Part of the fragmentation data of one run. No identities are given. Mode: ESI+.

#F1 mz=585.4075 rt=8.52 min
m (15-50%): 137.104
s (above 50% of base peak): 81.031 / 87.043 / 99.080 / 108.086 / 117.089 / 166.126 / 175.132 / 215.147 / 233.175

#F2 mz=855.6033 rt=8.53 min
m (15-50%): 117.090 / 215.146 / 244.165 / 273.184 / 505.333 / 621.421 / 853.081
s (above 50% of base peak): 851.571 / 852.070 / 852.577

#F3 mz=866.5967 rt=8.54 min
w (below 15%): 101.096 / 115.073 / 117.090 / 175.134 / 233.173 / 262.195 / 291.216 / 864.119 / 864.619
s (above 50% of base peak): 866.594

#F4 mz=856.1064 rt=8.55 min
s (above 50% of base peak): 117.089 / 175.131 / 215.146 / 244.164 / 273.186 / 505.335 / 621.420 / 679.460 / 852.074 / 852.575

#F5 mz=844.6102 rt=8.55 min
m (15-50%): 99.079 / 117.089 / 157.123 / 166.126 / 204.153 / 262.198 / 291.214
s (above 50% of base peak): 115.074 / 175.133 / 233.173

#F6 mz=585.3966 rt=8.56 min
w (below 15%): 87.040 / 99.079 / 115.074 / 117.090 / 166.124 / 175.134 / 186.125 / 233.174
m (15-50%): 108.085
s (above 50% of base peak): 585.391

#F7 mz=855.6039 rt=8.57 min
s (above 50% of base peak): 99.079 / 117.090 / 175.133 / 186.123 / 215.144 / 244.164 / 273.186 / 302.207 / 852.074 / 852.571

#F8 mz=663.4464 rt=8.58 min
w (below 15%): 89.059 / 99.079 / 101.095 / 117.090 / 175.131 / 195.144 / 233.172 / 621.440 / 661.481
s (above 50% of base peak): 663.441

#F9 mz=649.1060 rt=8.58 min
w (below 15%): 99.080 / 108.083 / 117.090 / 137.106 / 166.124 / 175.129 / 215.141 / 233.172 / 647.445
s (above 50% of base peak): 649.099

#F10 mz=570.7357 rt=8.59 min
m (15-50%): 99.080 / 115.074 / 389.255
s (above 50% of base peak): 81.030 / 87.043 / 108.086 / 117.089 / 175.132 / 186.120 / 233.175

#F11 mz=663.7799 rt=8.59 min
w (below 15%): 108.083 / 115.072 / 117.090 / 137.106 / 157.123 / 166.125 / 563.374 / 661.469 / 662.132
s (above 50% of base peak): 663.776

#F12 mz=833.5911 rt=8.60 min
m (15-50%): 157.120
s (above 50% of base peak): 117.089 / 175.132 / 186.123 / 215.143 / 244.166 / 273.186 / 302.207 / 447.295 / 621.417

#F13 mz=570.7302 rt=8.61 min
m (15-50%): 186.123
s (above 50% of base peak): 99.078 / 108.085 / 117.090 / 137.104 / 166.125 / 175.131 / 215.151 / 233.172 / 447.295

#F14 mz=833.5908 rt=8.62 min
m (15-50%): 447.294
s (above 50% of base peak): 117.089 / 175.132 / 186.123 / 215.145 / 244.165 / 273.186 / 302.207 / 331.228 / 505.337

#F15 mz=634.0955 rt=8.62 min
w (below 15%): 87.043 / 99.081 / 108.085 / 115.074 / 117.090 / 137.105 / 175.132 / 206.135 / 233.172
s (above 50% of base peak): 634.090

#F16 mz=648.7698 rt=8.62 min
w (below 15%): 99.081 / 115.074 / 117.088 / 137.108 / 175.130 / 186.124 / 233.173 / 645.489 / 646.497
s (above 50% of base peak): 648.766

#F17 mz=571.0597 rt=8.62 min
s (above 50% of base peak): 87.042 / 99.080 / 108.085 / 115.075 / 117.090 / 137.104 / 166.124 / 175.130 / 233.174 / 447.295

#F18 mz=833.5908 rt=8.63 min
s (above 50% of base peak): 117.090 / 175.131 / 186.124 / 215.145 / 244.165 / 273.187 / 302.207 / 447.293 / 563.376 / 621.419

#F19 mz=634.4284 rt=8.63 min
w (below 15%): 89.058 / 99.078 / 108.085 / 117.090 / 137.105 / 175.131 / 215.145 / 233.173 / 389.248
s (above 50% of base peak): 634.426

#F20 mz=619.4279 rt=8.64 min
m (15-50%): 245.932 / 289.943 / 331.951 / 393.970 / 413.974 / 455.987 / 475.993 / 477.990 / 558.012
s (above 50% of base peak): 540.006

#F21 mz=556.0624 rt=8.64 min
m (15-50%): 79.063 / 81.031 / 87.042 / 99.078 / 115.074 / 215.146
s (above 50% of base peak): 108.085 / 117.090 / 137.105 / 166.126

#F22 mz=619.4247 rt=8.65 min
w (below 15%): 290.927
m (15-50%): 245.935 / 331.955 / 393.969 / 455.988 / 475.995 / 477.991 / 558.018
s (above 50% of base peak): 540.008 / 619.417

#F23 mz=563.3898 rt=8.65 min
m (15-50%): 81.031 / 186.122 / 233.174 / 247.828 / 310.310 / 447.286
s (above 50% of base peak): 108.084 / 117.090 / 175.132 / 389.250

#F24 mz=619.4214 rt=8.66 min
w (below 15%): 99.079 / 108.086 / 117.089 / 245.936 / 393.969 / 475.992 / 477.991 / 558.017
m (15-50%): 540.005
s (above 50% of base peak): 619.414

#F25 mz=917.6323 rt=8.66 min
w (below 15%): 117.090 / 175.132 / 233.174 / 284.212 / 291.223 / 845.081 / 845.589 / 915.159 / 915.652
s (above 50% of base peak): 917.628

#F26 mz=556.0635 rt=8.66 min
m (15-50%): 87.043 / 186.123 / 195.147 / 215.147 / 233.174
s (above 50% of base peak): 108.085 / 117.091 / 137.105 / 166.128 / 175.133

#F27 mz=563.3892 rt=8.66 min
s (above 50% of base peak): 108.086 / 117.091 / 175.131 / 215.143 / 247.831 / 273.187 / 282.278 / 310.308 / 438.288 / 447.293

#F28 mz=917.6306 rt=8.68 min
w (below 15%): 101.095 / 117.092 / 175.132 / 233.176 / 291.215 / 844.577 / 845.083 / 915.153 / 915.659
s (above 50% of base peak): 917.629

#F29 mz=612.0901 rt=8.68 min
m (15-50%): 108.086 / 115.073 / 137.104 / 233.178 / 291.216 / 395.255 / 609.399 / 609.734
s (above 50% of base peak): 117.090 / 175.132

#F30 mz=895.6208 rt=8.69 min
w (below 15%): 115.073 / 117.089 / 157.121 / 175.132 / 204.153 / 233.171 / 262.193 / 291.215 / 893.632
s (above 50% of base peak): 895.614

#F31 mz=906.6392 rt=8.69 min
s (above 50% of base peak): 99.080 / 117.089 / 157.123 / 175.131 / 233.173 / 273.185 / 331.232 / 902.598 / 903.100 / 903.609

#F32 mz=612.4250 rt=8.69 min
s (above 50% of base peak): 81.030 / 99.079 / 108.086 / 117.090 / 175.134 / 233.174 / 243.157 / 389.250 / 395.253 / 609.404

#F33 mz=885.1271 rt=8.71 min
m (15-50%): 175.133 / 795.541
s (above 50% of base peak): 117.090 / 186.120 / 273.189 / 563.379 / 621.419 / 737.506 / 881.094 / 881.621

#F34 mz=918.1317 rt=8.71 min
w (below 15%): 117.089 / 175.131 / 233.175 / 291.213 / 845.087 / 915.153 / 915.656 / 916.153 / 916.619
s (above 50% of base peak): 918.130

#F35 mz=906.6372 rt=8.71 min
m (15-50%): 175.132 / 186.122 / 233.174 / 273.187 / 593.386 / 902.611
s (above 50% of base peak): 99.079 / 117.090 / 903.109 / 903.610

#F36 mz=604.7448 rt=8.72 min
w (below 15%): 81.029 / 99.078 / 108.085 / 166.126 / 175.131 / 186.124 / 215.148 / 447.292
m (15-50%): 117.090
s (above 50% of base peak): 604.741

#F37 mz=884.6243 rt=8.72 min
m (15-50%): 215.143 / 505.337 / 621.418 / 881.614
s (above 50% of base peak): 117.089 / 175.133 / 244.165 / 273.189 / 880.594 / 881.095

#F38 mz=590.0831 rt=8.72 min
m (15-50%): 81.030 / 166.127 / 291.216 / 389.251 / 587.552
s (above 50% of base peak): 99.078 / 108.086 / 117.088 / 175.131 / 233.173

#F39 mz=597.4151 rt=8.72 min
m (15-50%): 99.080 / 115.074 / 157.119 / 233.175 / 247.830 / 409.262 / 433.273
s (above 50% of base peak): 108.084 / 117.089 / 175.130

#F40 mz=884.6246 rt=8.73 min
s (above 50% of base peak): 99.079 / 117.090 / 186.122 / 244.167 / 273.185 / 302.208 / 621.419 / 880.590 / 881.093 / 881.616

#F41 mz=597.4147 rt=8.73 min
m (15-50%): 81.031 / 108.084 / 204.151 / 215.147 / 243.155 / 447.291
s (above 50% of base peak): 115.073 / 117.090 / 175.133 / 247.830

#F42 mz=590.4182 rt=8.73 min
m (15-50%): 99.080 / 233.174
s (above 50% of base peak): 108.085 / 115.073 / 117.090 / 137.106 / 175.134 / 389.252 / 447.295 / 587.554

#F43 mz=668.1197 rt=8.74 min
w (below 15%): 99.079 / 101.096 / 108.085 / 117.090 / 133.085 / 157.119 / 166.124 / 175.135 / 233.171
s (above 50% of base peak): 668.115

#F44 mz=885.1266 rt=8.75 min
m (15-50%): 99.079
s (above 50% of base peak): 117.090 / 175.132 / 186.123 / 215.144 / 244.164 / 273.185 / 302.207 / 331.227 / 881.600

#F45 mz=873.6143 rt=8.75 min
m (15-50%): 87.043 / 99.080 / 115.074 / 157.121 / 291.216 / 871.623
s (above 50% of base peak): 108.085 / 117.090 / 175.131 / 233.174

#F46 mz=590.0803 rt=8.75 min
m (15-50%): 87.044 / 115.074 / 137.106 / 175.133 / 186.122 / 215.152 / 233.173 / 587.542
s (above 50% of base peak): 108.085 / 117.089

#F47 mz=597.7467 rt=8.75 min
m (15-50%): 179.115 / 215.153 / 243.157 / 313.195 / 407.366 / 505.329
s (above 50% of base peak): 108.086 / 117.089 / 175.133 / 233.174

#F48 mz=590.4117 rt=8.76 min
m (15-50%): 81.030 / 87.043 / 115.074 / 215.146 / 447.289
s (above 50% of base peak): 108.085 / 117.090 / 137.106 / 175.132 / 587.547

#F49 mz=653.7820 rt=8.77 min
m (15-50%): 99.079 / 137.104 / 157.121 / 166.126
s (above 50% of base peak): 81.029 / 108.085 / 115.073 / 117.089 / 175.132 / 233.173

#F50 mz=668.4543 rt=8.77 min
w (below 15%): 99.080 / 108.085 / 115.074 / 117.089 / 137.105 / 157.121 / 175.133 / 215.147 / 273.183
s (above 50% of base peak): 668.449

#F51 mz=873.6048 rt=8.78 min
w (below 15%): 99.079 / 101.094 / 115.074 / 117.090 / 175.131 / 233.173 / 291.216 / 871.119 / 871.626
s (above 50% of base peak): 873.601

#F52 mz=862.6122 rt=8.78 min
s (above 50% of base peak): 117.090 / 215.143 / 244.165 / 273.185 / 302.207 / 331.227 / 505.336 / 563.377 / 621.418 / 679.460

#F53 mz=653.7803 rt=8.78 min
w (below 15%): 99.079 / 108.084 / 117.089 / 137.104 / 157.123 / 166.126 / 175.130 / 186.122 / 233.174
s (above 50% of base peak): 653.774

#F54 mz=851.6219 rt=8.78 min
m (15-50%): 99.080 / 101.096 / 115.074 / 204.153 / 262.195 / 291.217
s (above 50% of base peak): 108.085 / 117.090 / 175.133 / 233.174

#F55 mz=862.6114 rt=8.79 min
s (above 50% of base peak): 117.090 / 175.131 / 186.123 / 215.144 / 244.165 / 273.188 / 302.207 / 331.228 / 447.296 / 621.416

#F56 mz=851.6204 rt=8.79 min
m (15-50%): 99.079 / 101.094 / 115.076 / 262.195
s (above 50% of base peak): 108.085 / 117.090 / 175.133 / 204.152 / 233.173 / 291.216

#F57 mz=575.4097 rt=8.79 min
m (15-50%): 81.030 / 233.173
s (above 50% of base peak): 99.078 / 108.085 / 117.090 / 175.132 / 186.122 / 195.802 / 215.148 / 447.289

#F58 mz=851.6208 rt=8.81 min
m (15-50%): 87.043 / 157.121 / 204.153 / 349.257
s (above 50% of base peak): 108.085 / 117.090 / 175.132 / 233.173 / 262.195 / 291.215

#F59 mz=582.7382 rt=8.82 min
m (15-50%): 157.103 / 244.166 / 273.189 / 302.205 / 380.242 / 409.265 / 447.292
s (above 50% of base peak): 117.091 / 175.129 / 247.828

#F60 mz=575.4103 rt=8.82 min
m (15-50%): 166.128 / 186.122 / 233.175 / 389.253
s (above 50% of base peak): 108.084 / 117.089 / 137.106 / 175.131 / 195.147 / 215.150

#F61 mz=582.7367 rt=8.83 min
s (above 50% of base peak): 81.029 / 99.079 / 117.090 / 175.131 / 247.828 / 267.178 / 380.246 / 409.264 / 438.288 / 447.292

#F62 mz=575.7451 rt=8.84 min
m (15-50%): 166.126 / 186.123 / 215.145 / 233.175 / 244.165 / 389.252
s (above 50% of base peak): 108.085 / 117.090 / 137.105 / 175.131

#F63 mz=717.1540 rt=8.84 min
w (below 15%): 133.088 / 137.106 / 175.131 / 177.112 / 224.170 / 233.172 / 713.482 / 715.510
m (15-50%): 117.090
s (above 50% of base peak): 717.144

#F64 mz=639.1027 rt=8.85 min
w (below 15%): 99.079 / 108.084 / 117.090 / 137.105 / 166.125 / 175.131 / 186.123 / 195.148 / 233.176
s (above 50% of base peak): 639.097

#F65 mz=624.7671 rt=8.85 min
w (below 15%): 245.936 / 331.953 / 393.969 / 413.975 / 475.994 / 477.989 / 540.004 / 558.017
m (15-50%): 623.032
s (above 50% of base peak): 622.029

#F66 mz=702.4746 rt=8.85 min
w (below 15%): 81.030 / 99.080 / 108.085 / 157.118 / 175.131 / 244.168 / 253.847 / 417.223
m (15-50%): 117.089
s (above 50% of base peak): 702.471

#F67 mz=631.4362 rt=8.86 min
m (15-50%): 99.079 / 108.085 / 215.146 / 267.178 / 273.189 / 302.206 / 629.087
s (above 50% of base peak): 117.089 / 175.131 / 233.174

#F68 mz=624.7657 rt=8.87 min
w (below 15%): 117.089 / 245.934 / 393.972 / 475.992 / 477.989 / 540.005 / 558.017 / 624.758
m (15-50%): 623.032
s (above 50% of base peak): 622.029

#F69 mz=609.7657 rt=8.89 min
m (15-50%): 175.131 / 233.172 / 505.332
s (above 50% of base peak): 81.031 / 108.084 / 115.075 / 117.090 / 137.104 / 166.128 / 389.254

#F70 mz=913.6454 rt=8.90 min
s (above 50% of base peak): 117.090 / 175.133 / 244.165 / 505.335 / 621.424 / 679.458 / 909.613 / 910.113 / 910.623 / 911.627

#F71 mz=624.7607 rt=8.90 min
w (below 15%): 331.952 / 393.970 / 475.990 / 477.989 / 540.006 / 558.017
m (15-50%): 623.031 / 624.757
s (above 50% of base peak): 622.029

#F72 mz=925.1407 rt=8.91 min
w (below 15%): 101.095 / 117.090 / 157.123 / 175.128 / 233.170 / 922.164 / 922.658 / 923.162 / 923.625
s (above 50% of base peak): 925.138

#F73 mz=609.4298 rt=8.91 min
m (15-50%): 81.030 / 115.074 / 157.121 / 186.121 / 389.250
s (above 50% of base peak): 108.085 / 117.090 / 137.105 / 175.133 / 233.172

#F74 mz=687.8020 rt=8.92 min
w (below 15%): 87.043 / 115.073 / 117.090 / 175.131 / 233.172 / 445.273 / 685.509 / 685.809 / 686.147
s (above 50% of base peak): 687.794

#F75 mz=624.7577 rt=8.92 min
w (below 15%): 331.951 / 477.988 / 540.007 / 558.015 / 624.757
m (15-50%): 623.031
s (above 50% of base peak): 622.029

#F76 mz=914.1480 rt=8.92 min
s (above 50% of base peak): 117.090 / 215.144 / 273.186 / 302.208 / 447.290 / 563.376 / 607.405 / 621.418 / 679.466 / 910.110

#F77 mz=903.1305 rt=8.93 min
w (below 15%): 115.074 / 117.090 / 157.120 / 175.133 / 204.154 / 233.177 / 291.215 / 900.649
m (15-50%): 901.616
s (above 50% of base peak): 903.125

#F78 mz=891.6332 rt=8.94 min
s (above 50% of base peak): 117.089 / 186.123 / 215.144 / 244.165 / 273.186 / 302.209 / 389.267 / 621.416 / 679.461 / 737.496

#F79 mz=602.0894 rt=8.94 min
m (15-50%): 99.079 / 108.084 / 115.074 / 137.105 / 215.146 / 233.173 / 247.829 / 447.295
s (above 50% of base peak): 117.089 / 175.132

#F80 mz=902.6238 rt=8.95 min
w (below 15%): 101.095 / 115.075 / 117.089 / 157.120 / 175.132 / 233.174 / 291.214 / 900.141 / 900.650
s (above 50% of base peak): 902.623

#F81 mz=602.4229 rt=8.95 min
m (15-50%): 99.079 / 115.073 / 137.105 / 233.177 / 244.165 / 447.291
s (above 50% of base peak): 108.083 / 117.090 / 175.132 / 247.827

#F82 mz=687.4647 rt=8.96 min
w (below 15%): 87.043 / 99.079 / 101.095 / 115.075 / 117.088 / 175.132 / 186.123 / 233.174 / 273.191
s (above 50% of base peak): 687.460

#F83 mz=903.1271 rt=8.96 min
w (below 15%): 117.089 / 157.121 / 175.131 / 233.173 / 291.216 / 900.144 / 900.642 / 901.144
m (15-50%): 901.617
s (above 50% of base peak): 903.125

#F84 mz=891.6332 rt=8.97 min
s (above 50% of base peak): 117.090 / 175.131 / 215.144 / 244.164 / 273.186 / 302.208 / 447.292 / 505.334 / 621.418 / 679.462

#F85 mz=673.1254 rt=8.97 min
w (below 15%): 87.043 / 99.080 / 108.085 / 115.074 / 117.089 / 137.105 / 175.130 / 215.147 / 233.172
s (above 50% of base peak): 673.120

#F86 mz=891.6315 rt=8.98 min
m (15-50%): 99.079 / 737.503
s (above 50% of base peak): 117.090 / 175.132 / 186.122 / 215.144 / 244.164 / 273.185 / 302.207 / 331.227

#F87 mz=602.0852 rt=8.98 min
m (15-50%): 108.084 / 186.125 / 247.829 / 273.185 / 438.286
s (above 50% of base peak): 117.090 / 175.131 / 233.174 / 409.267 / 411.361

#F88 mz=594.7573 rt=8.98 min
m (15-50%): 186.122 / 244.165
s (above 50% of base peak): 108.084 / 117.089 / 166.128 / 175.131 / 195.147 / 215.146 / 233.172 / 447.294

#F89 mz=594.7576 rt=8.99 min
m (15-50%): 87.043 / 166.126 / 195.806 / 233.177 / 505.337
s (above 50% of base peak): 108.084 / 117.089 / 175.131 / 215.148 / 447.294

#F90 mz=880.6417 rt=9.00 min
m (15-50%): 115.074 / 137.106 / 166.127 / 204.155 / 262.195 / 291.217 / 320.237
s (above 50% of base peak): 117.090 / 175.130 / 233.173

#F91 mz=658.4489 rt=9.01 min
w (below 15%): 99.080 / 108.085 / 115.074 / 117.090 / 137.106 / 175.130 / 186.125 / 215.148 / 233.173
s (above 50% of base peak): 658.445

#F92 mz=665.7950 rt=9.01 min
m (15-50%): 609.416
s (above 50% of base peak): 87.044 / 99.079 / 108.084 / 117.091 / 137.105 / 175.133 / 233.174 / 247.829 / 663.438

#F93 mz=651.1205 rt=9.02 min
m (15-50%): 115.074 / 215.146 / 389.252 / 424.275 / 482.312
s (above 50% of base peak): 117.088 / 175.132 / 233.174 / 648.092 / 648.437

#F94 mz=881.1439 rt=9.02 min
m (15-50%): 87.042 / 99.080 / 101.096 / 137.105
s (above 50% of base peak): 108.085 / 117.089 / 175.133 / 233.174 / 262.196 / 291.216

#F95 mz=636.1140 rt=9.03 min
m (15-50%): 115.074 / 166.126 / 247.828 / 447.302 / 633.755 / 634.091
s (above 50% of base peak): 108.085 / 117.090 / 175.132 / 233.174

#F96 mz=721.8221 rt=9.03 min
w (below 15%): 81.031 / 99.078 / 115.073 / 117.089 / 157.123 / 166.124 / 233.171 / 563.383 / 720.161
s (above 50% of base peak): 721.820

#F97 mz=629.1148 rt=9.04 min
m (15-50%): 115.072 / 166.128 / 233.172 / 389.251
s (above 50% of base peak): 99.079 / 108.086 / 117.089 / 137.104 / 175.131 / 195.802

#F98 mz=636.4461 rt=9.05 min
m (15-50%): 115.072 / 166.129 / 243.158 / 267.179 / 389.255 / 633.420
s (above 50% of base peak): 99.080 / 108.084 / 117.090 / 175.131

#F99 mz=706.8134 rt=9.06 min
w (below 15%): 108.085 / 115.074 / 117.091 / 195.152 / 233.172 / 391.238 / 703.142
m (15-50%): 175.133 / 703.484
s (above 50% of base peak): 706.807

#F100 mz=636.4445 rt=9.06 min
m (15-50%): 99.080 / 108.085 / 115.074 / 186.123 / 233.174 / 243.156 / 247.827 / 267.179
s (above 50% of base peak): 117.089 / 175.132
